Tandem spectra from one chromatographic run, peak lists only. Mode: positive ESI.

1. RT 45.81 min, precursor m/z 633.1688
90.978 / 3
158.964 / 24
226.953 / 100
227.959 / 4
294.937 / 4
362.925 / 6
430.906 / 4
451.262 / 3
630.229 / 3
631.189 / 6

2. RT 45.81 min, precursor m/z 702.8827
158.965 / 10
184.073 / 70
226.952 / 100
294.941 / 7
337.279 / 6
339.293 / 8
340.290 / 7
362.927 / 33
364.259 / 6
430.914 / 7

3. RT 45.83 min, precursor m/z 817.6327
158.965 / 54
184.076 / 49
226.951 / 100
227.946 / 34
273.111 / 34
430.922 / 33
437.210 / 34
451.208 / 42
757.524 / 48
761.535 / 42

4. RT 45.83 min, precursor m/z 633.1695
72.928 / 3
158.964 / 24
226.952 / 100
227.956 / 8
292.935 / 3
294.943 / 10
296.995 / 3
362.930 / 7
631.190 / 7
631.479 / 5

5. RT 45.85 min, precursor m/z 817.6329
158.966 / 37
168.960 / 31
226.952 / 100
294.940 / 30
362.926 / 54
430.916 / 53
498.898 / 46
522.947 / 33
757.522 / 61
761.541 / 41

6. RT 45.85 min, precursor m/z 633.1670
158.963 / 21
160.966 / 3
226.951 / 100
227.954 / 4
228.966 / 3
294.940 / 6
362.924 / 7
363.916 / 3
430.907 / 3
631.189 / 10

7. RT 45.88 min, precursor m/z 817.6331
129.986 / 56
184.075 / 55
197.084 / 44
218.135 / 36
226.950 / 91
362.924 / 100
363.929 / 44
519.190 / 36
587.165 / 36
761.542 / 45

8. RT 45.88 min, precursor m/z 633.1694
158.965 / 23
226.787 / 3
226.952 / 100
227.953 / 5
294.940 / 6
295.951 / 4
362.928 / 9
430.913 / 7
567.376 / 3
631.191 / 11

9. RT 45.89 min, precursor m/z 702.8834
158.966 / 16
184.074 / 90
226.952 / 100
227.956 / 8
228.959 / 8
294.940 / 19
337.271 / 13
339.290 / 20
362.927 / 41
430.918 / 12

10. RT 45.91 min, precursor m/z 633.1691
158.966 / 24
226.952 / 100
227.956 / 5
228.950 / 4
294.941 / 3
362.925 / 9
363.929 / 3
430.910 / 5
601.941 / 3
631.194 / 7

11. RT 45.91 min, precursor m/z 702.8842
158.965 / 10
184.073 / 48
226.952 / 100
227.955 / 8
294.938 / 11
337.273 / 6
339.290 / 17
340.292 / 11
362.926 / 39
430.917 / 10

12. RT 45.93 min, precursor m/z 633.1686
137.128 / 5
158.964 / 26
226.951 / 100
227.954 / 4
294.933 / 5
362.924 / 13
363.930 / 5
430.913 / 4
631.188 / 6
631.495 / 3

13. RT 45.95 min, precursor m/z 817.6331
158.962 / 46
164.003 / 42
226.950 / 100
307.307 / 29
362.920 / 43
375.296 / 30
430.936 / 54
725.584 / 36
746.519 / 45
757.509 / 84

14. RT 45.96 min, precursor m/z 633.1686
89.918 / 4
158.965 / 20
226.953 / 100
227.955 / 8
294.937 / 4
323.255 / 4
362.925 / 9
430.908 / 4
631.179 / 8
631.445 / 7

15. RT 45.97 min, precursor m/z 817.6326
146.981 / 100
158.971 / 56
161.975 / 47
184.073 / 80
226.953 / 98
294.942 / 64
362.928 / 49
401.256 / 58
430.913 / 80
451.205 / 58

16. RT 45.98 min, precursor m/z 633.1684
158.964 / 18
159.971 / 3
226.952 / 100
294.939 / 7
362.924 / 10
363.931 / 4
430.915 / 5
562.132 / 3
563.139 / 3
631.187 / 8

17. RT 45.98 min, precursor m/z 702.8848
158.964 / 7
184.074 / 56
226.952 / 100
294.939 / 10
337.275 / 5
338.277 / 6
339.291 / 9
340.297 / 6
362.929 / 26
430.919 / 7

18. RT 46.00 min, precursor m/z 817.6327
158.962 / 63
198.087 / 28
226.952 / 100
226.997 / 33
430.914 / 63
459.132 / 30
543.134 / 33
746.513 / 30
747.487 / 45
815.646 / 35

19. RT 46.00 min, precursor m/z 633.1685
56.999 / 3
158.964 / 30
226.270 / 3
226.952 / 100
227.958 / 5
228.955 / 5
294.943 / 4
362.925 / 6
362.974 / 3
631.195 / 16

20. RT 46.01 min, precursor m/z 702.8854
158.965 / 13
184.073 / 85
185.077 / 7
226.953 / 100
227.953 / 9
294.941 / 9
337.275 / 10
339.289 / 13
362.927 / 30
430.918 / 16

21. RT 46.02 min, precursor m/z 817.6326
111.117 / 43
146.978 / 42
184.075 / 66
226.951 / 100
310.911 / 40
362.922 / 53
430.911 / 60
566.902 / 40
611.519 / 40
678.188 / 51

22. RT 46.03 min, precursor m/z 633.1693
152.129 / 3
158.963 / 31
177.975 / 3
226.952 / 100
228.960 / 4
294.941 / 9
362.928 / 8
430.916 / 9
619.405 / 3
631.184 / 10

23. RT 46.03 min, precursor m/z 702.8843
158.964 / 13
184.074 / 89
185.078 / 8
226.952 / 100
294.937 / 16
337.277 / 14
339.292 / 18
362.928 / 39
364.256 / 6
430.914 / 8

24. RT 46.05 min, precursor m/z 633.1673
158.963 / 26
226.952 / 100
227.955 / 12
294.942 / 4
294.991 / 3
362.928 / 23
363.936 / 4
505.362 / 4
631.187 / 5
631.497 / 6

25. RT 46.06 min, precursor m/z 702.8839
158.964 / 16
184.073 / 74
226.951 / 100
227.958 / 8
294.937 / 11
337.271 / 11
339.287 / 14
362.927 / 35
364.258 / 6
430.914 / 10

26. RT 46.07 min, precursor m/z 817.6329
158.962 / 66
164.017 / 37
184.073 / 39
226.949 / 74
301.231 / 37
362.926 / 100
363.945 / 35
366.897 / 47
498.932 / 37
560.473 / 40

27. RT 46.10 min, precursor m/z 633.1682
158.964 / 21
216.924 / 3
226.952 / 100
227.957 / 4
294.935 / 5
360.309 / 4
362.927 / 7
631.190 / 6
631.455 / 5
631.517 / 3

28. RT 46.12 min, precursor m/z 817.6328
208.145 / 31
226.954 / 100
270.977 / 24
362.927 / 71
430.930 / 40
437.180 / 24
474.938 / 32
732.597 / 25
757.518 / 38
773.660 / 25

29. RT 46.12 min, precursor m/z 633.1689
90.977 / 6
147.100 / 3
158.964 / 20
213.930 / 3
226.951 / 100
292.956 / 3
362.926 / 14
430.909 / 4
586.048 / 3
631.196 / 9

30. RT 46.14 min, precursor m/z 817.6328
184.072 / 48
226.953 / 100
294.934 / 34
362.930 / 56
363.933 / 33
430.910 / 38
459.933 / 29
498.910 / 31
757.529 / 41
814.436 / 29

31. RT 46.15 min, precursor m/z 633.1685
158.963 / 15
194.151 / 3
226.952 / 100
227.956 / 4
228.960 / 4
294.946 / 6
362.929 / 7
422.225 / 3
631.115 / 4
631.189 / 8

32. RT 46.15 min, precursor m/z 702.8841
158.964 / 18
184.074 / 63
226.953 / 100
279.267 / 8
294.941 / 15
337.273 / 8
339.289 / 16
362.928 / 28
364.260 / 7
430.913 / 12

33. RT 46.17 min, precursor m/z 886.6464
188.961 / 32
226.948 / 100
263.121 / 35
381.332 / 31
430.913 / 30
430.941 / 76
557.245 / 31
817.627 / 59
818.619 / 74
819.631 / 36

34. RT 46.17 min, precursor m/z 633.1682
97.023 / 5
158.964 / 28
226.952 / 100
227.963 / 5
294.934 / 8
353.092 / 5
362.922 / 17
430.904 / 6
567.267 / 4
631.185 / 5

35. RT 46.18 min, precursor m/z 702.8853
158.965 / 11
184.074 / 76
226.952 / 100
294.939 / 11
338.271 / 7
339.288 / 24
340.288 / 8
362.928 / 25
364.263 / 8
430.917 / 13

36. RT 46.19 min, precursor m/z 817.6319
164.008 / 28
184.071 / 46
226.951 / 100
226.991 / 36
242.925 / 39
294.939 / 28
430.904 / 50
498.884 / 51
746.514 / 45
757.509 / 30

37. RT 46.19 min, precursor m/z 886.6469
158.968 / 39
226.954 / 100
296.937 / 24
362.923 / 40
430.917 / 47
437.193 / 24
747.491 / 24
818.604 / 53
821.626 / 24
845.015 / 25

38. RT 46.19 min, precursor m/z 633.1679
90.978 / 3
117.092 / 3
158.964 / 21
226.952 / 100
294.937 / 5
362.932 / 11
430.925 / 4
631.187 / 4
631.452 / 3
631.488 / 4

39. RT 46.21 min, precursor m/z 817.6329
109.101 / 33
165.025 / 41
184.072 / 51
226.952 / 100
328.239 / 31
362.926 / 76
566.885 / 41
746.475 / 39
757.516 / 45
761.539 / 40

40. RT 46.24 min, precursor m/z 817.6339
155.066 / 31
158.963 / 40
226.950 / 79
231.926 / 32
249.210 / 32
362.930 / 100
432.921 / 30
449.259 / 31
475.141 / 28
747.518 / 32

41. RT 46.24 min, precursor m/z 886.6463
185.141 / 46
197.081 / 48
198.989 / 39
226.950 / 100
381.295 / 65
430.916 / 80
498.908 / 52
502.873 / 44
725.550 / 43
818.617 / 83

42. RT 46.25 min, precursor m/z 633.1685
158.964 / 31
189.073 / 4
226.951 / 100
227.954 / 7
268.267 / 4
294.939 / 8
362.930 / 12
477.932 / 4
575.502 / 4
631.188 / 4

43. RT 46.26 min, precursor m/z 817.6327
158.966 / 59
215.109 / 45
226.952 / 94
227.954 / 47
258.089 / 43
362.928 / 83
430.914 / 55
524.959 / 51
697.538 / 43
757.513 / 100

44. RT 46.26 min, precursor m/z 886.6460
211.095 / 58
226.952 / 50
341.073 / 55
362.927 / 53
430.912 / 83
585.360 / 60
770.840 / 78
817.604 / 100
818.616 / 53
819.670 / 50

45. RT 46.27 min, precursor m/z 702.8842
158.965 / 15
184.073 / 100
185.081 / 7
226.952 / 92
279.273 / 11
294.941 / 12
337.273 / 16
339.286 / 12
340.297 / 10
362.925 / 44

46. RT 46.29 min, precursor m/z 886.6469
158.969 / 52
225.977 / 48
226.953 / 67
351.245 / 50
362.926 / 83
430.907 / 100
439.195 / 46
817.617 / 52
818.623 / 65
821.610 / 70

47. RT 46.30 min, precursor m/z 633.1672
158.965 / 19
188.148 / 4
226.951 / 100
227.963 / 7
290.880 / 4
294.941 / 5
362.926 / 20
565.412 / 4
631.188 / 8
631.439 / 5

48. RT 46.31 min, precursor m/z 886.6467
94.069 / 37
109.116 / 42
226.951 / 90
232.894 / 42
362.928 / 88
393.297 / 35
524.267 / 35
635.880 / 35
817.623 / 100
818.470 / 35

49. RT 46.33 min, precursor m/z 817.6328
164.013 / 35
184.070 / 100
197.075 / 34
226.951 / 52
227.952 / 55
271.108 / 39
432.922 / 39
541.745 / 40
746.502 / 48
757.517 / 68

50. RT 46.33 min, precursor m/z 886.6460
135.007 / 33
226.953 / 100
294.941 / 43
362.927 / 82
381.292 / 39
430.912 / 41
475.944 / 50
499.338 / 34
818.596 / 64
818.639 / 53

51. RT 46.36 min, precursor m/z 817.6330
158.965 / 69
184.075 / 78
226.950 / 72
227.951 / 46
309.136 / 44
347.114 / 43
430.908 / 100
437.189 / 43
498.904 / 57
815.612 / 44

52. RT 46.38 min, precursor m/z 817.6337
158.966 / 43
184.068 / 62
226.954 / 100
234.779 / 24
290.091 / 24
362.926 / 32
382.303 / 24
430.908 / 30
746.520 / 26
758.516 / 37

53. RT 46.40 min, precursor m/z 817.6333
158.967 / 100
184.073 / 47
194.192 / 40
294.937 / 53
362.930 / 61
408.234 / 40
430.918 / 51
583.899 / 46
757.497 / 58
759.519 / 46

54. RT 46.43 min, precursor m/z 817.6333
120.966 / 38
184.077 / 52
226.954 / 100
253.118 / 39
270.982 / 46
355.075 / 41
489.375 / 38
567.883 / 41
634.865 / 39
757.508 / 43

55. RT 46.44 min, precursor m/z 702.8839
158.964 / 22
184.074 / 100
185.072 / 9
226.952 / 100
264.268 / 12
294.938 / 17
337.272 / 13
339.289 / 22
362.928 / 26
430.920 / 9

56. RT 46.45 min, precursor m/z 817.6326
158.966 / 34
184.071 / 52
226.951 / 100
315.230 / 21
320.227 / 22
391.029 / 19
430.911 / 44
677.552 / 19
746.511 / 25
814.646 / 19

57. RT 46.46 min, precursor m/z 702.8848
158.963 / 18
184.073 / 73
226.952 / 100
264.272 / 12
265.274 / 11
294.941 / 20
337.275 / 16
339.291 / 18
362.923 / 25
430.915 / 11

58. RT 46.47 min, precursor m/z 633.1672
90.977 / 3
102.009 / 3
158.964 / 11
226.952 / 100
227.955 / 7
362.930 / 7
430.911 / 6
472.917 / 3
497.372 / 3
631.441 / 4

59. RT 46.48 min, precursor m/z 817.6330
184.073 / 34
226.954 / 100
227.955 / 24
294.940 / 28
392.946 / 24
430.915 / 38
451.192 / 25
466.317 / 22
566.905 / 25
759.515 / 27

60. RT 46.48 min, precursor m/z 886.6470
226.949 / 72
385.236 / 37
430.921 / 100
462.867 / 29
498.890 / 29
634.870 / 44
816.589 / 44
817.623 / 56
818.619 / 69
884.613 / 41

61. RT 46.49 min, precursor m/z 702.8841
158.965 / 20
184.074 / 77
185.075 / 12
226.952 / 100
264.269 / 16
337.273 / 20
339.287 / 12
362.930 / 23
364.259 / 8
430.916 / 13

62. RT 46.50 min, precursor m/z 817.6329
145.962 / 41
158.967 / 41
164.010 / 39
184.073 / 82
195.008 / 39
226.952 / 100
362.931 / 84
381.208 / 43
667.288 / 53
749.554 / 41

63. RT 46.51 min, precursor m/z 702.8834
158.968 / 11
184.074 / 65
226.952 / 100
264.268 / 16
294.935 / 14
337.273 / 15
338.277 / 10
339.291 / 13
362.926 / 21
430.917 / 13

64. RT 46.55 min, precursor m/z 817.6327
97.100 / 57
164.014 / 68
184.075 / 100
226.114 / 57
226.952 / 98
357.353 / 60
383.213 / 62
430.913 / 85
567.088 / 57
761.499 / 62

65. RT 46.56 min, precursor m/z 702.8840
158.963 / 12
184.074 / 59
226.953 / 100
264.267 / 14
294.940 / 11
337.273 / 15
339.289 / 15
362.929 / 41
364.261 / 18
430.911 / 13

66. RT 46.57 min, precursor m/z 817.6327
146.975 / 16
184.075 / 19
197.090 / 17
206.054 / 16
226.952 / 100
362.928 / 29
369.889 / 18
430.908 / 52
633.518 / 19
763.547 / 17

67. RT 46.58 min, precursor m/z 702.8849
158.967 / 9
184.073 / 68
185.077 / 12
226.952 / 100
227.956 / 17
264.268 / 20
294.937 / 7
337.274 / 17
339.290 / 14
362.930 / 26

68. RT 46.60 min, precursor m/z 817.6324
184.073 / 50
185.081 / 32
226.950 / 100
268.968 / 36
362.926 / 50
392.221 / 32
430.909 / 37
498.897 / 59
747.508 / 45
814.550 / 38

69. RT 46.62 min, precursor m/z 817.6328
138.136 / 25
184.077 / 26
226.952 / 100
270.993 / 23
333.969 / 28
362.920 / 40
430.908 / 36
746.545 / 45
757.520 / 32
761.549 / 23

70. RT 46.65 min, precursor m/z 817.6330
158.965 / 22
184.091 / 41
226.953 / 100
310.231 / 22
362.924 / 31
364.935 / 22
396.161 / 22
430.915 / 37
448.355 / 23
655.147 / 24

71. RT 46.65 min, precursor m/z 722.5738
145.993 / 15
164.009 / 27
184.074 / 100
185.078 / 22
226.950 / 28
242.926 / 16
397.278 / 15
540.477 / 10
679.458 / 11
685.443 / 10

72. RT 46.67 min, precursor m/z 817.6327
135.088 / 36
226.950 / 100
270.234 / 31
294.929 / 31
362.927 / 46
430.905 / 38
451.208 / 39
497.261 / 31
747.516 / 42
757.503 / 33

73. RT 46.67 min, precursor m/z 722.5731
164.010 / 16
184.074 / 100
185.074 / 18
226.949 / 12
242.927 / 9
540.480 / 19
559.523 / 9
664.471 / 17
679.457 / 10
681.493 / 12

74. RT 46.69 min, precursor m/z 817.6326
157.105 / 37
173.089 / 31
184.073 / 53
226.954 / 100
362.935 / 46
381.138 / 31
430.910 / 54
537.915 / 44
747.495 / 31
757.536 / 49

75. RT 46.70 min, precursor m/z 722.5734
120.967 / 19
164.008 / 28
184.073 / 100
185.079 / 13
226.951 / 16
242.928 / 9
664.461 / 14
679.471 / 12
681.486 / 10
685.447 / 16

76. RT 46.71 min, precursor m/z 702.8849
158.964 / 9
184.073 / 62
185.078 / 7
226.952 / 100
264.270 / 27
294.939 / 6
337.276 / 7
339.290 / 17
340.299 / 6
362.926 / 34

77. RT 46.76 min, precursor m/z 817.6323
184.075 / 46
226.952 / 100
271.019 / 24
362.927 / 47
523.256 / 27
546.251 / 36
615.574 / 25
702.830 / 27
757.519 / 40
761.549 / 51

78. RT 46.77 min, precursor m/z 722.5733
164.009 / 25
184.073 / 100
185.076 / 13
226.950 / 16
242.928 / 7
279.270 / 8
397.286 / 6
664.456 / 6
685.447 / 10
720.550 / 7

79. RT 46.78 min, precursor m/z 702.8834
158.963 / 13
184.073 / 61
226.951 / 100
264.270 / 67
265.271 / 20
337.274 / 10
339.288 / 10
362.927 / 27
430.915 / 11
520.507 / 10

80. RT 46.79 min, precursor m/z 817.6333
179.983 / 26
226.951 / 100
361.267 / 27
362.925 / 68
363.933 / 29
392.319 / 35
413.277 / 30
479.955 / 27
509.191 / 29
746.500 / 35

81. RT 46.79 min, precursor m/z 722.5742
146.000 / 11
164.010 / 24
184.074 / 100
226.949 / 22
242.923 / 11
540.472 / 9
666.482 / 12
667.495 / 9
679.473 / 11
681.482 / 9

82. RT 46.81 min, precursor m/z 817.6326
120.970 / 50
157.128 / 59
158.965 / 48
160.097 / 66
164.007 / 64
189.174 / 48
226.956 / 82
242.925 / 82
296.328 / 52
362.928 / 100

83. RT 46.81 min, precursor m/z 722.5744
120.965 / 12
125.002 / 15
164.007 / 45
184.074 / 100
185.075 / 14
186.079 / 13
226.952 / 15
243.941 / 12
362.925 / 12
685.431 / 14

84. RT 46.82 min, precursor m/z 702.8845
158.965 / 12
184.074 / 71
226.952 / 100
264.269 / 59
265.271 / 11
294.938 / 14
337.274 / 16
339.289 / 20
362.924 / 21
430.913 / 7

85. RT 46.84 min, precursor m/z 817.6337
184.074 / 86
226.951 / 100
362.924 / 82
397.245 / 57
430.918 / 73
435.233 / 61
475.311 / 59
633.522 / 68
700.703 / 59
746.512 / 68

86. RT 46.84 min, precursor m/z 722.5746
164.009 / 35
184.074 / 100
185.077 / 14
226.953 / 14
362.930 / 12
439.213 / 10
540.483 / 14
561.529 / 13
664.466 / 9
685.447 / 13

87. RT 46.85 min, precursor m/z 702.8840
158.965 / 12
184.074 / 70
226.952 / 100
264.269 / 70
265.270 / 18
337.275 / 21
339.291 / 16
362.927 / 30
430.914 / 11
521.510 / 10

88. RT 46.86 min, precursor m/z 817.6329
184.074 / 27
226.950 / 100
294.960 / 16
378.898 / 16
421.323 / 20
430.912 / 25
498.904 / 16
526.317 / 16
746.514 / 20
757.509 / 17

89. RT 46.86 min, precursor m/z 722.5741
164.009 / 17
184.074 / 100
185.078 / 8
226.950 / 9
310.238 / 8
559.519 / 9
664.467 / 19
679.481 / 8
680.475 / 8
685.425 / 12

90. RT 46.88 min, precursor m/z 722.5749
164.008 / 35
184.073 / 100
185.077 / 21
226.953 / 14
542.484 / 9
664.462 / 9
665.472 / 15
680.471 / 14
681.477 / 14
685.436 / 9

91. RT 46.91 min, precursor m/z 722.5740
164.008 / 17
184.073 / 100
185.078 / 10
226.955 / 18
540.473 / 18
664.473 / 13
680.475 / 8
681.466 / 9
685.438 / 23
720.440 / 9

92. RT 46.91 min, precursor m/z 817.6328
107.088 / 26
184.072 / 80
226.953 / 100
299.185 / 24
362.918 / 93
367.243 / 24
417.918 / 33
430.913 / 45
732.494 / 24
757.510 / 28

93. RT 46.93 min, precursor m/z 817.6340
158.161 / 38
184.072 / 53
198.084 / 42
226.951 / 100
226.981 / 44
227.965 / 36
242.940 / 40
289.170 / 38
362.923 / 58
430.908 / 60

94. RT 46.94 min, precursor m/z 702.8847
184.073 / 49
226.951 / 100
227.955 / 12
264.268 / 75
294.938 / 14
337.273 / 11
339.288 / 12
362.927 / 23
430.913 / 11
520.505 / 12

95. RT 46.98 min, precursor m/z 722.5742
164.010 / 18
184.073 / 100
226.952 / 19
362.934 / 7
540.471 / 6
664.468 / 6
667.483 / 12
681.484 / 7
685.436 / 13
720.564 / 7

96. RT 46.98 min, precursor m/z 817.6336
99.893 / 58
158.079 / 61
158.961 / 100
184.075 / 97
226.947 / 63
314.105 / 58
362.929 / 66
498.909 / 79
543.430 / 61
746.540 / 76

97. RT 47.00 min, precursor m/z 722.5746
145.995 / 8
164.008 / 39
184.074 / 100
185.077 / 9
226.953 / 15
242.934 / 9
279.265 / 9
664.460 / 17
665.466 / 8
685.436 / 25

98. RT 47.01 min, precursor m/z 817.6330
158.967 / 57
184.075 / 100
206.142 / 49
226.951 / 68
270.973 / 42
312.908 / 40
362.924 / 66
436.877 / 40
614.436 / 40
754.727 / 38

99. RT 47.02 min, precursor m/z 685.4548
146.977 / 27
158.963 / 29
161.135 / 30
226.953 / 100
245.150 / 30
257.154 / 33
264.265 / 50
293.184 / 29
362.928 / 59
683.526 / 30

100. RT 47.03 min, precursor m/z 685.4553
164.002 / 30
226.950 / 100
252.264 / 33
264.264 / 67
265.265 / 47
265.954 / 33
294.946 / 36
436.989 / 35
546.256 / 39
683.235 / 30

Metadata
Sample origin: Homo sapiens
MS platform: maXis
Study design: Sputum samples from people with cystic fibrosis are compared with samples from non-CF (healthy) individuals by LC-MS/MS on a maXis instrument. The design supports a comparison of disease groups.
Run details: material: sputum; method: maXis instrument, HPLC; clinical group: cystic fibrosis
Data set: CF sputum HPLC CF v non-CF maxis
